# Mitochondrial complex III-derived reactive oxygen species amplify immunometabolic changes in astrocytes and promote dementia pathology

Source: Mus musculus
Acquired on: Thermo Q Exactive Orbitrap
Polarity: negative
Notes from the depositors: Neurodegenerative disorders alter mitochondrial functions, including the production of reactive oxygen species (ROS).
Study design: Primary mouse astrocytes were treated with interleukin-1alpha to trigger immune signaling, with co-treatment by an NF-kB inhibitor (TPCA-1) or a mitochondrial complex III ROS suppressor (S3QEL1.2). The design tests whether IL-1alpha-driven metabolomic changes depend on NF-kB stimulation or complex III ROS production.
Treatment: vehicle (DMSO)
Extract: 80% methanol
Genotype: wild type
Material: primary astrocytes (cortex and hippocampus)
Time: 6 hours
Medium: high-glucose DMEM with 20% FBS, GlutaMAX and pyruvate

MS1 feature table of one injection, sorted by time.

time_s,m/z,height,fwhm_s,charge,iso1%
686,114.936,1.4e5,13,-,-
686,601.128,1.1e5,9,-,-
686,203.992,9.1e4,13,-,-
686,123.056,8.6e4,91,-,-
686,416.115,8.3e4,8,-,-
686,497.094,8.3e4,8,-,-
686,203.067,8.3e4,13,-,-
686,488.161,8.1e4,12,-,-
686,413.080,7.9e4,6,-,-
686,173.045,7.2e4,32,-,-
686,638.159,6.2e4,7,-,-
686,94.972,5.8e4,57,-,-
688,441.098,3.8e5,8,-,-
688,329.111,3.8e5,14,-,-
688,168.027,3.2e5,15,-,-
688,534.160,2.7e5,9,1,24
688,204.004,2.2e5,19,-,-
688,615.125,2.1e5,11,-,-
688,293.098,2.0e5,9,-,-
688,337.050,1.7e5,21,-,-
688,468.129,1.7e5,11,-,-
688,193.035,1.6e5,18,-,-
688,331.055,1.1e5,12,-,-
688,338.066,1.0e5,23,-,-
688,96.009,8.3e4,82,-,-
688,416.128,7.7e4,8,-,-
688,317.057,7.4e4,7,-,-
688,165.055,6.7e4,56,-,-
688,243.976,6.5e4,5,-,-
688,484.103,6.5e4,8,-,-
688,556.142,6.5e4,7,-,-
688,637.106,6.2e4,13,-,-
688,135.971,6.1e4,82,-,-
688,151.051,6.1e4,87,-,-
688,153.019,5.6e4,33,-,-
688,346.026,5.2e4,8,-,-
688,611.160,4.7e4,6,-,-
688,248.090,4.5e4,14,-,-
689,201.981,3.7e5,13,-,-
689,228.036,3.5e5,15,-,-
689,229.083,2.9e5,15,-,-
689,469.125,2.9e5,15,-,-
689,228.049,1.9e5,15,-,-
689,137.024,1.7e5,102,-,-
689,227.960,1.2e5,12,-,-
689,156.001,1.1e5,82,-,-
689,147.020,9.9e4,98,-,-
689,427.156,8.8e4,11,-,-
689,246.971,8.5e4,15,-,-
689,244.022,8.5e4,13,-,-
689,433.112,7.8e4,7,-,-
689,257.176,7.5e4,38,-,-
689,440.102,7.0e4,7,-,-
689,230.033,6.4e4,12,-,-
689,217.003,5.5e4,27,-,-
689,145.014,5.4e4,8,-,-
689,798.189,4.9e4,6,-,-
689,149.061,4.7e4,54,-,-
689,108.045,4.1e4,36,-,-
690,196.028,4.0e5,15,-,-
690,146.000,2.1e5,8,-,-
690,152.002,1.8e5,13,-,-
690,268.049,1.2e5,13,-,-
690,363.097,9.3e4,14,-,-
690,156.998,7.9e4,82,-,-
690,184.970,7.9e4,12,-,-
690,88.988,6.8e4,14,-,-
690,389.037,6.7e4,13,-,-
690,383.051,4.8e4,11,-,-
690,167.017,4.8e4,12,-,-
690,79.955,4.5e4,13,-,-
690,471.069,4.3e4,5,-,-
691,364.037,4.2e5,13,1,14
691,95.976,3.1e5,50,-,-
691,468.010,2.3e5,13,1,23
691,450.172,2.2e5,12,1,21
691,455.081,2.2e5,11,1,42
691,595.165,2.1e5,9,-,-
691,337.062,2.0e5,20,-,-
691,71.517,1.5e5,13,-,-
691,160.054,1.5e5,6,-,-
691,110.025,1.1e5,96,-,-
691,460.024,9.7e4,12,-,-
691,152.035,9.3e4,87,-,-
691,206.001,9.2e4,19,-,-
691,477.076,9.0e4,7,-,-
691,628.175,6.8e4,9,-,-
691,467.014,6.5e4,12,-,-
691,756.193,5.6e4,10,-,-
691,133.052,5.5e4,36,-,-
691,312.057,4.7e4,9,-,-
692,79.956,1.6e5,12,-,-
692,455.114,1.5e5,8,-,-
692,214.072,1.3e5,16,-,-
692,609.180,7.1e4,6,-,-
692,116.983,4.3e4,25,-,-
692,416.140,4.2e4,6,-,-
692,412.146,4.1e4,8,-,-
693,329.096,3.5e5,8,-,-
693,329.084,3.4e5,10,1,21
693,322.114,2.3e5,11,-,-
693,344.018,1.6e5,14,-,-
693,351.066,1.4e5,10,-,-
693,469.096,1.3e5,8,1,32
693,351.078,1.1e5,10,-,-
693,491.092,1.0e5,6,-,-
693,203.029,7.8e4,78,-,-
693,238.093,6.8e4,55,-,-
693,538.002,5.6e4,11,-,-
693,223.024,4.4e4,7,-,-
695,259.986,2.4e5,12,-,-
695,469.110,1.4e5,8,-,-
695,161.058,1.1e5,11,-,-
695,162.019,1.1e5,120,-,-
695,257.078,1.0e5,10,-,-
695,343.111,1.0e5,7,-,-
695,283.264,9.9e4,83,-,-
695,368.062,8.8e4,13,-,-
695,154.087,8.8e4,81,-,-
695,220.028,7.8e4,10,-,-
695,127.003,5.6e4,8,-,-
695,334.027,5.6e4,7,-,-
695,139.007,5.1e4,45,-,-
695,155.035,3.4e4,5,-,-
695,406.018,3.2e4,8,-,-
696,182.043,2.5e5,11,-,-
696,197.986,1.6e5,11,-,-
696,215.997,1.1e5,11,-,-
696,343.099,9.0e4,10,-,-
696,343.127,8.5e4,12,-,-
696,241.976,6.8e4,10,-,-
696,365.081,6.5e4,6,-,-
696,365.093,5.4e4,6,-,-
696,346.015,5.2e4,11,-,-
696,227.201,5.0e4,73,-,-
696,368.051,3.8e4,12,-,-
696,134.025,3.7e4,13,-,-
697,294.083,3.6e5,10,-,-
697,132.024,3.1e5,13,-,-
697,272.054,1.7e5,13,-,-
697,132.022,1.5e5,12,-,-
697,143.108,1.3e5,85,-,-
697,297.076,9.4e4,11,-,-
697,259.057,9.2e4,13,-,-
697,101.061,7.7e4,50,-,-
697,199.170,7.6e4,52,-,-
697,302.099,6.7e4,12,-,-
697,286.104,6.5e4,11,-,-
697,275.089,6.4e4,8,-,-
697,72.009,5.2e4,43,-,-
697,139.999,4.8e4,30,-,-
697,280.020,4.6e4,10,-,-
698,441.079,2.1e5,11,-,-
698,301.052,2.0e5,13,1,25
698,441.066,1.1e5,10,-,-
698,315.095,1.0e5,13,-,-
698,420.034,7.9e4,10,-,-
698,547.120,5.8e4,8,-,-
698,235.953,5.3e4,35,-,-
698,142.026,3.9e4,10,-,-
698,402.124,3.7e4,7,-,-
698,201.040,3.5e4,12,-,-
698,150.056,3.1e4,11,-,-
699,130.087,3.8e5,170,-,-
699,323.034,8.0e4,13,-,-
699,227.014,5.6e4,46,-,-
699,116.007,5.0e4,18,-,-
699,463.060,4.8e4,7,-,-
699,470.087,4.1e4,5,-,-
699,215.067,3.7e4,15,-,-
699,102.028,3.7e4,19,-,-
699,461.096,3.4e4,9,-,-
699,271.105,3.4e4,9,-,-
701,241.012,1.0e5,16,-,-
701,323.046,6.4e4,11,-,-
701,140.986,3.5e4,46,-,-
702,231.955,3.5e5,13,-,-
702,144.066,3.1e5,22,-,-
702,188.962,2.6e5,15,-,-
702,143.976,2.3e5,12,-,-
702,266.004,1.5e5,10,-,-
702,115.920,1.4e5,12,-,-
702,210.910,1.2e5,13,-,-
702,100.933,8.6e4,28,-,-
702,303.023,7.9e4,7,-,-
702,127.004,6.5e4,41,-,-
702,461.082,6.3e4,13,-,-
702,236.004,5.0e4,7,-,-
702,256.919,3.4e4,13,-,-
702,456.071,3.1e4,5,-,-
702,169.087,3.0e4,20,-,-
703,287.037,3.7e5,11,1,17
703,156.912,1.9e5,8,-,-
703,154.012,1.9e5,15,-,-
703,309.018,1.5e5,11,-,-
703,266.939,1.4e5,15,-,-
703,442.069,8.6e4,7,-,-
703,383.972,7.8e4,16,-,-
703,189.976,7.4e4,15,-,-
703,265.067,6.1e4,11,-,-
